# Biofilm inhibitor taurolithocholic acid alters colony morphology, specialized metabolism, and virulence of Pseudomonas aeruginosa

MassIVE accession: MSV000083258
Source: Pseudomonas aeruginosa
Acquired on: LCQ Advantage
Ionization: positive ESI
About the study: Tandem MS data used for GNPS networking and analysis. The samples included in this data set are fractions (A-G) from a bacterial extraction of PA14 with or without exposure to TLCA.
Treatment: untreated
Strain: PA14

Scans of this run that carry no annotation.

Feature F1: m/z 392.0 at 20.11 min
• [149.0,100]
• [278.7,84]
• [166.7,53]
• [260.6,26]
• [180.6,4]
• [279.9,4]
• [112.6,4]
• [259.3,3]
• [162.9,3]

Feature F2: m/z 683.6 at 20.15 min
• [428.7,100]
• [358.5,58]
• [325.0,28]
• [357.0,22]
• [342.2,21]
• [312.8,19]
• [605.6,11]
• [298.0,11]
• [488.9,11]
• [655.2,10]
• [666.4,10]
• [372.8,9]
• [634.1,8]
• [355.2,8]
• [446.5,8]
• [199.0,7]
• [284.8,6]
• [298.8,5]
• [238.4,5]
• [370.8,5]
• [405.1,3]

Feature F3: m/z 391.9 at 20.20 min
• [149.0,100]
• [278.7,81]
• [166.7,50]
• [260.5,11]
• [259.9,5]
• [112.6,4]
• [150.0,4]
• [163.0,2]
• [258.4,2]

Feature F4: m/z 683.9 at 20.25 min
• [428.8,100]
• [358.5,64]
• [354.8,15]
• [284.7,8]
• [621.6,8]
• [561.3,8]
• [357.8,7]
• [460.2,7]
• [299.0,7]
• [371.4,4]
• [224.2,3]
• [389.1,3]
• [445.9,3]
• [312.8,3]
• [324.9,3]
• [664.9,2]

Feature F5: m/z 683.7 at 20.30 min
• [428.8,100]
• [358.3,86]
• [342.2,25]
• [356.0,12]
• [374.4,11]
• [668.9,11]
• [683.4,10]
• [370.9,9]
• [460.1,7]
• [316.3,6]
• [681.9,6]
• [418.3,5]
• [354.6,5]
• [445.0,5]
• [261.1,4]
• [356.7,4]
• [660.8,3]

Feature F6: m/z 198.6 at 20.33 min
• [181.0,100]
• [165.9,62]
• [166.6,33]
• [195.7,23]
• [156.9,20]
• [144.8,18]
• [110.4,16]
• [171.0,8]
• [179.9,5]
• [183.2,2]

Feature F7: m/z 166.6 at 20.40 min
• [152.6,100]
• [134.7,89]
• [148.8,22]
• [120.0,9]
• [146.8,8]
• [106.9,5]
• [149.7,5]
• [164.8,4]
• [130.9,4]
• [93.6,3]
• [163.6,3]

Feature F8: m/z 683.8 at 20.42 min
• [428.9,100]
• [358.5,62]
• [357.5,17]
• [340.9,14]
• [428.2,13]
• [342.4,11]
• [460.1,11]
• [674.8,8]
• [415.1,7]
• [298.1,7]
• [354.8,7]
• [355.5,7]
• [525.6,7]
• [444.6,6]
• [585.8,6]
• [372.2,5]
• [370.9,4]
• [258.0,4]
• [230.7,3]
• [386.0,3]
• [295.0,3]
• [238.4,3]
• [252.9,3]
• [344.7,3]

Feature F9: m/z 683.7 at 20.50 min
• [428.8,100]
• [358.5,55]
• [354.9,14]
• [284.7,12]
• [342.7,9]
• [269.0,9]
• [324.9,7]
• [655.1,7]
• [383.8,6]
• [401.0,6]
• [386.3,6]
• [562.9,5]
• [444.8,5]
• [684.0,5]
• [652.8,5]
• [226.8,4]
• [298.7,3]
• [252.5,3]
• [582.0,3]
• [371.2,2]
• [667.0,2]
• [390.1,2]

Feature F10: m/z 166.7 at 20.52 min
• [152.6,100]
• [134.7,46]
• [119.9,28]
• [148.9,27]
• [166.7,25]
• [151.7,7]
• [109.9,7]
• [106.4,7]
• [138.7,7]
• [120.9,6]
• [105.3,5]
• [151.0,5]
• [74.8,3]
• [147.8,3]

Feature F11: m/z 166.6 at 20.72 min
• [134.8,100]
• [151.7,65]
• [119.9,65]
• [152.7,55]
• [134.0,34]
• [166.6,24]
• [132.8,19]
• [104.6,7]
• [139.0,7]
• [127.0,6]
• [120.9,6]
• [148.7,6]
• [106.8,5]

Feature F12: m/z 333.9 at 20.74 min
• [289.9,100]
• [316.8,91]
• [298.7,38]
• [312.7,36]
• [315.7,18]
• [324.4,10]
• [228.9,6]
• [147.0,5]
• [196.8,4]

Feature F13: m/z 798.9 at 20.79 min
• [363.7,100]
• [728.3,33]
• [719.2,31]
• [640.7,26]
• [779.8,24]
• [755.3,17]
• [484.2,17]
• [781.4,17]
• [770.5,14]
• [451.3,13]
• [546.1,10]
• [780.5,9]

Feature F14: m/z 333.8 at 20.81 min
• [316.6,100]
• [298.2,39]
• [298.9,26]
• [283.8,24]
• [190.4,14]
• [273.5,11]

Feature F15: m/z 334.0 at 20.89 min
• [316.8,100]
• [298.6,11]
• [321.8,10]
• [150.8,5]
• [289.7,4]
• [164.5,3]
• [281.1,3]

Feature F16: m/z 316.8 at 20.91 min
• [298.8,100]
• [280.8,31]
• [288.6,23]
• [297.3,16]
• [293.2,10]
• [170.6,9]
• [199.2,7]
• [222.5,6]
• [254.2,5]
• [151.0,5]
• [138.0,4]
• [160.8,4]
• [210.7,3]
• [313.0,3]

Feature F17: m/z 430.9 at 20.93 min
• [402.5,100]
• [416.3,29]
• [398.4,23]
• [380.6,22]
• [384.9,20]
• [413.0,20]
• [359.7,19]
• [410.3,16]
• [315.8,15]
• [394.8,13]
• [246.6,11]
• [330.0,9]
• [417.9,8]
• [431.1,7]
• [420.9,6]
• [289.0,5]
• [411.6,4]

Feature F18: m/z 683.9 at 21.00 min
• [428.8,100]
• [358.4,85]
• [460.2,14]
• [372.6,12]
• [652.5,9]
• [386.4,9]
• [298.7,8]
• [444.7,8]
• [354.9,7]
• [238.7,7]
• [428.0,6]
• [563.1,6]
• [356.3,5]
• [342.4,3]
• [268.6,3]
• [390.1,3]
• [576.0,3]
• [380.4,3]
• [565.2,3]
• [481.2,2]

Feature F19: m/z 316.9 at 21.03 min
• [284.4,100]
• [281.0,38]
• [301.0,32]
• [298.7,30]
• [288.6,26]
• [308.3,20]
• [115.8,17]
• [214.3,17]
• [240.4,16]
• [287.4,14]
• [315.3,13]
• [276.1,12]
• [254.2,11]
• [244.3,11]
• [262.8,10]
• [222.6,8]
• [224.8,8]
• [236.7,6]
• [308.9,6]
• [228.2,5]
• [256.3,4]
• [290.9,3]

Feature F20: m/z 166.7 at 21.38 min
• [134.7,100]
• [152.7,82]
• [148.8,67]
• [133.6,23]
• [166.7,18]
• [120.1,15]
• [151.7,14]
• [163.4,4]
• [121.2,4]
• [150.8,3]
• [122.3,3]
• [124.2,2]

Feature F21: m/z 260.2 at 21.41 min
• [260.2,100]
• [227.8,12]
• [242.8,8]
• [147.5,5]
• [175.7,3]
• [169.1,1]
• [146.6,1]
• [220.9,1]

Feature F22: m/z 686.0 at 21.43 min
• [430.0,100]
• [359.5,71]
• [429.0,64]
• [358.4,52]
• [430.9,40]
• [360.5,23]
• [356.9,11]
• [374.7,10]
• [461.0,10]
• [295.8,9]
• [342.4,9]
• [343.7,7]
• [284.7,7]
• [372.5,7]
• [238.5,7]
• [325.3,7]
• [427.8,5]
• [341.3,5]
• [401.2,5]
• [354.8,4]
• [271.7,4]
• [390.1,4]
• [285.8,3]
• [224.8,3]
• [226.9,3]
• [387.6,3]
• [387.0,2]
• [373.6,2]
• [326.0,2]
• [445.9,2]
• [266.9,2]
• [355.8,2]
• [294.9,2]

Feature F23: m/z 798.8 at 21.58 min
• [688.7,100]
• [560.1,84]
• [781.7,54]
• [752.6,51]
• [770.2,47]
• [798.4,46]
• [411.6,41]
• [745.2,34]
• [381.8,16]
• [699.6,13]
• [543.3,5]

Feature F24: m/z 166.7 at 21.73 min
• [134.6,100]
• [152.5,90]
• [148.7,65]
• [120.2,20]
• [166.8,18]
• [150.7,18]
• [151.7,12]
• [106.9,10]
• [105.0,5]

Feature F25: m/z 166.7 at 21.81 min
• [152.7,100]
• [134.7,84]
• [166.6,75]
• [149.0,71]
• [104.9,35]
• [120.1,21]
• [151.7,17]
• [123.0,16]
• [121.9,9]
• [106.8,8]
• [92.9,7]
• [121.1,6]
• [163.3,5]
• [133.7,5]

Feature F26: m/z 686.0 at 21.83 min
• [429.7,100]
• [428.8,93]
• [358.4,66]
• [430.9,42]
• [360.4,33]
• [359.5,26]
• [354.8,24]
• [284.7,19]
• [355.9,14]
• [373.7,12]
• [268.8,7]
• [224.6,7]
• [516.2,7]
• [294.7,6]
• [489.7,6]
• [460.0,6]
• [356.8,6]
• [298.6,6]
• [202.8,6]
• [372.5,5]
• [300.1,5]
• [326.6,5]
• [461.7,5]
• [462.5,5]
• [237.9,5]
• [667.8,5]
• [342.0,4]
• [446.5,4]
• [629.1,4]
• [267.9,4]
• [318.5,4]
• [387.2,4]
• [489.0,4]
• [374.6,4]
• [325.1,3]
• [282.7,3]

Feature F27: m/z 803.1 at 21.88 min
• [737.5,100]
• [413.1,94]
• [720.0,68]
• [507.0,56]
• [444.2,31]
• [430.2,26]

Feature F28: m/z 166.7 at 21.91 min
• [152.5,100]
• [119.9,44]
• [148.6,39]
• [134.8,32]
• [166.4,20]
• [157.4,8]
• [124.7,7]
• [130.6,7]
• [121.0,7]
• [75.0,6]
• [150.7,6]
• [104.8,5]
• [74.3,3]
• [133.5,3]

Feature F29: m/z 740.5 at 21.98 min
• [678.3,100]
• [728.5,40]
• [687.3,34]
• [349.9,26]
• [740.5,25]
• [660.4,20]
• [230.0,9]
• [689.4,6]
• [679.5,5]

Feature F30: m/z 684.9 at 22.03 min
• [428.9,100]
• [358.4,56]
• [429.7,19]
• [460.3,12]
• [372.6,12]
• [354.8,12]
• [359.6,8]
• [325.1,5]
• [333.8,4]
• [269.0,4]
• [297.6,4]
• [284.5,4]
• [298.6,4]
• [326.0,3]
• [386.7,3]
• [373.5,3]
• [355.8,3]
• [389.2,3]
• [224.8,3]
• [312.0,2]
• [428.0,2]
• [500.2,2]
